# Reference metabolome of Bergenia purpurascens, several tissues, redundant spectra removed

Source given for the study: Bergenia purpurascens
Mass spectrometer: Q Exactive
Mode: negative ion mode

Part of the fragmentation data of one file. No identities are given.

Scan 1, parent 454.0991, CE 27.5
{59.014, 47}
{61.988, 999}
{71.014, 22}
{109.030, 21}
{125.025, 34}

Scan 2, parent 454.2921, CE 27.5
{61.988, 999}

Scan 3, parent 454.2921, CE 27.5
{61.988, 999}

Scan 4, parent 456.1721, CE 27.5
{59.014, 20}
{61.988, 999}

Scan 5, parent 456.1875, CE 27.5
{69.094, 22}
{72.009, 85}
{147.045, 276}
{164.072, 999}
{165.075, 33}

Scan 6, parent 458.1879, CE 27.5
{59.014, 34}
{61.988, 999}
{285.061, 32}
{286.065, 54}
{398.199, 52}

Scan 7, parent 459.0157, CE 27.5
{59.014, 810}
{115.025, 86}
{117.004, 87}
{132.982, 23}
{156.999, 21}
{159.015, 797}
{160.016, 39}
{174.992, 186}
{201.025, 176}
{217.003, 396}
{259.016, 26}
{272.854, 21}
{274.852, 29}
{274.994, 60}
{301.026, 561}
{302.027, 63}
{314.864, 23}
{316.862, 27}
{317.004, 999}
{318.007, 55}

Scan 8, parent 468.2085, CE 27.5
{59.014, 37}
{61.988, 999}
{123.009, 37}
{125.024, 178}
{169.014, 211}
{170.017, 30}
{229.014, 29}
{275.019, 54}
{276.024, 21}
{298.983, 31}
{299.991, 88}
{300.999, 316}
{302.002, 96}
{391.031, 42}
{392.034, 77}

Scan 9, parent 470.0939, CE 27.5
{61.988, 999}
{71.014, 34}
{82.954, 30}
{83.050, 21}
{85.030, 23}
{101.025, 22}
{108.022, 76}
{109.030, 279}
{153.019, 374}
{297.062, 112}
{299.990, 56}
{300.995, 108}
{302.002, 49}
{407.098, 826}
{408.102, 60}
{426.020, 20}

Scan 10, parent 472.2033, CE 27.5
{61.988, 999}

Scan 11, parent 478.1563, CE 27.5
{61.988, 999}
{125.024, 23}
{169.014, 26}
{192.007, 22}
{271.992, 27}
{298.983, 33}
{299.987, 49}
{314.005, 38}
{315.010, 48}
{418.168, 22}

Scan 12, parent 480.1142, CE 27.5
{61.988, 999}

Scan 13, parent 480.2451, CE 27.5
{61.988, 999}
{192.006, 21}
{193.013, 40}
{291.181, 26}
{301.000, 22}
{437.238, 53}

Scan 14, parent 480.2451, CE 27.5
{61.988, 999}
{192.007, 31}
{193.013, 42}
{194.018, 28}
{300.999, 20}

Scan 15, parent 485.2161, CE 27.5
{59.014, 645}
{61.989, 738}
{77.017, 263}
{81.117, 302}
{101.025, 329}
{123.082, 429}
{271.023, 476}
{274.062, 322}
{300.026, 683}
{301.033, 456}
{423.092, 949}
{447.092, 999}
{467.336, 398}

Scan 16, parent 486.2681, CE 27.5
{88.040, 600}
{147.082, 21}
{163.113, 30}
{187.113, 25}
{337.217, 999}
{338.220, 84}
{486.268, 164}

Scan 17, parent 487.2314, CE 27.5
{59.014, 166}
{61.988, 143}
{88.080, 110}
{98.108, 107}
{106.877, 112}
{168.186, 114}
{424.099, 181}
{437.379, 115}
{487.232, 999}

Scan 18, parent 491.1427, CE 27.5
{59.014, 30}
{71.014, 20}
{78.959, 139}
{79.957, 35}
{82.954, 44}
{88.988, 46}
{96.960, 999}
{96.969, 243}
{125.024, 21}
{135.045, 30}
{169.014, 23}
{177.019, 99}

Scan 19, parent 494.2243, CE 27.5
{61.988, 999}

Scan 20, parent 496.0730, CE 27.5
{59.014, 28}
{61.988, 264}
{71.014, 25}
{108.022, 21}
{109.029, 25}
{125.024, 22}
{151.004, 74}
{178.998, 54}
{187.133, 36}
{243.029, 51}
{254.023, 23}
{255.030, 189}
{270.995, 23}
{271.025, 431}
{272.029, 27}
{300.027, 865}
{301.035, 462}
{433.077, 999}
{434.081, 45}

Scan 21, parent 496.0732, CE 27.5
{61.988, 171}
{107.014, 28}
{109.030, 24}
{121.030, 29}
{151.004, 137}
{163.004, 27}
{178.999, 82}
{192.006, 30}
{193.010, 25}
{227.036, 30}
{243.029, 70}
{245.045, 21}
{254.023, 21}
{255.030, 196}
{271.025, 427}
{272.030, 29}
{300.027, 810}
{301.035, 692}
{302.040, 24}
{433.077, 999}
{434.082, 66}

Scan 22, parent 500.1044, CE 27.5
{61.988, 999}
{82.954, 26}
{107.014, 21}
{109.030, 27}
{124.017, 25}
{139.040, 26}
{168.006, 27}
{183.030, 80}
{327.071, 22}
{437.109, 278}
{438.110, 21}

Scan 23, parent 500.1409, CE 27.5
{61.988, 999}

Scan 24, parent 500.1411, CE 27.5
{61.988, 999}

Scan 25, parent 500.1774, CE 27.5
{61.988, 999}

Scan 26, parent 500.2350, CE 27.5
{61.988, 999}

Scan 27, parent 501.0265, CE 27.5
{59.014, 803}
{157.036, 36}
{174.992, 249}
{201.025, 326}
{217.003, 999}
{343.037, 29}
{359.014, 729}
{360.016, 36}

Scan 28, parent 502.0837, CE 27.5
{59.014, 21}
{61.988, 30}
{69.948, 39}
{95.014, 26}
{107.014, 42}
{123.009, 109}
{124.017, 214}
{125.024, 524}
{149.061, 32}
{168.006, 59}
{169.014, 339}
{191.056, 26}
{211.024, 57}
{271.046, 95}
{299.992, 30}
{300.997, 41}
{313.056, 114}
{339.072, 60}
{340.075, 109}
{423.092, 31}
{439.088, 999}
{440.090, 51}

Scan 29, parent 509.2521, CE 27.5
{59.014, 340}
{61.988, 999}
{73.095, 300}
{118.021, 351}
{226.188, 358}
{300.029, 482}
{447.093, 445}
{509.251, 375}

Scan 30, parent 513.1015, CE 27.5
{61.988, 37}
{80.917, 241}
{109.029, 22}
{125.024, 44}
{151.004, 20}
{163.004, 24}
{187.040, 25}
{227.035, 166}
{229.050, 118}
{239.036, 22}
{255.030, 336}
{256.036, 28}
{257.046, 61}
{284.033, 450}
{285.040, 999}
{286.043, 35}
{307.022, 53}
{367.031, 68}
{431.098, 780}
{432.102, 31}

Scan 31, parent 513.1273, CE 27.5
{78.959, 93}
{79.957, 32}
{96.960, 999}
{96.969, 169}

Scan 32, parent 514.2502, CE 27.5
{61.988, 999}

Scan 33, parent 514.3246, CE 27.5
{61.988, 999}

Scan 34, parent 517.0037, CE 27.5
{59.014, 760}
{132.982, 25}
{174.992, 337}
{201.025, 76}
{217.003, 999}
{359.015, 132}
{374.992, 567}

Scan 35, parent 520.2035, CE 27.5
{59.014, 20}
{61.988, 999}

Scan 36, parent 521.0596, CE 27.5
{79.957, 20}
{96.960, 999}
{169.014, 26}
{423.093, 63}
{461.041, 23}
{521.061, 41}

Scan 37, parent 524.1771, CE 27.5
{61.988, 999}

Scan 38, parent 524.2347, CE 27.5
{61.988, 999}

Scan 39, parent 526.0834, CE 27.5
{61.988, 119}
{82.954, 53}
{107.013, 24}
{121.029, 28}
{151.004, 109}
{169.014, 26}
{178.999, 41}
{243.030, 61}
{254.024, 22}
{255.030, 164}
{271.025, 371}
{272.030, 23}
{300.027, 693}
{301.035, 386}
{463.088, 999}
{464.090, 39}

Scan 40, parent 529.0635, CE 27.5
{61.988, 21}
{79.957, 30}
{96.960, 999}
{255.030, 36}
{284.032, 50}
{285.040, 86}
{383.008, 53}
{431.098, 80}

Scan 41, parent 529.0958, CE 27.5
{59.014, 21}
{80.917, 79}
{107.014, 25}
{121.030, 24}
{151.004, 114}
{163.004, 36}
{178.999, 55}
{227.035, 24}
{243.031, 49}
{253.124, 43}
{255.030, 168}
{271.025, 301}
{300.027, 620}
{301.035, 470}
{341.015, 49}
{383.026, 157}
{447.093, 999}
{448.097, 44}

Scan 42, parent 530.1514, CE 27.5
{61.988, 999}

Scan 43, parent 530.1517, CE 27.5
{61.988, 999}

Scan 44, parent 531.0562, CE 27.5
{59.014, 25}
{66.959, 21}
{82.954, 999}
{175.025, 34}
{300.027, 48}
{301.034, 44}
{447.093, 66}
{449.099, 26}

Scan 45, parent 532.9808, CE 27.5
{59.014, 644}
{174.992, 353}
{217.003, 999}
{374.992, 741}

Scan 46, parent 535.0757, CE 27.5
{78.959, 24}
{79.957, 31}
{96.960, 999}
{437.109, 38}
{520.054, 25}
{535.077, 86}

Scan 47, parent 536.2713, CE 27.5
{61.988, 999}

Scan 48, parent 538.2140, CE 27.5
{61.988, 999}
{73.029, 27}
{109.030, 36}

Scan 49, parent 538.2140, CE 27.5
{61.988, 999}

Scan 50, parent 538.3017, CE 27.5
{61.988, 692}
{211.134, 999}
{461.209, 617}
{535.016, 571}

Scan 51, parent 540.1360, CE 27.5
{61.988, 999}
{152.072, 51}
{192.067, 31}
{357.145, 24}

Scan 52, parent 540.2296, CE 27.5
{61.988, 999}

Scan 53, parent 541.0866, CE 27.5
{79.957, 25}
{96.960, 999}
{169.014, 21}
{271.046, 28}

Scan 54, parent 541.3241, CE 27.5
{60.993, 139}
{88.988, 999}
{89.024, 139}
{479.083, 37}

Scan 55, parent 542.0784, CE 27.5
{123.009, 26}
{124.017, 49}
{125.024, 86}
{149.024, 29}
{165.019, 31}
{168.007, 36}
{169.014, 89}
{190.027, 32}
{192.006, 378}
{193.014, 618}
{194.022, 43}
{207.030, 126}
{211.024, 78}
{234.016, 51}
{235.025, 65}
{249.040, 30}
{271.046, 26}
{312.049, 54}
{313.055, 57}
{327.072, 25}
{479.083, 999}
{480.088, 42}

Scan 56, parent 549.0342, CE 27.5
{99.926, 102}
{116.929, 999}
{117.929, 20}

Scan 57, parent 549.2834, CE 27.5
{54.990, 482}
{140.010, 526}
{142.990, 515}
{277.217, 652}
{319.134, 661}
{345.730, 657}
{549.280, 999}

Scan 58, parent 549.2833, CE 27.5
{112.949, 824}
{229.189, 933}
{393.266, 999}
{546.768, 972}

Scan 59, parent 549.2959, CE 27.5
{79.957, 25}
{96.960, 999}

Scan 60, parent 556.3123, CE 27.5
{59.014, 37}
{61.988, 22}
{71.014, 22}
{89.025, 24}
{101.024, 24}
{253.093, 151}
{277.217, 999}
{278.221, 33}
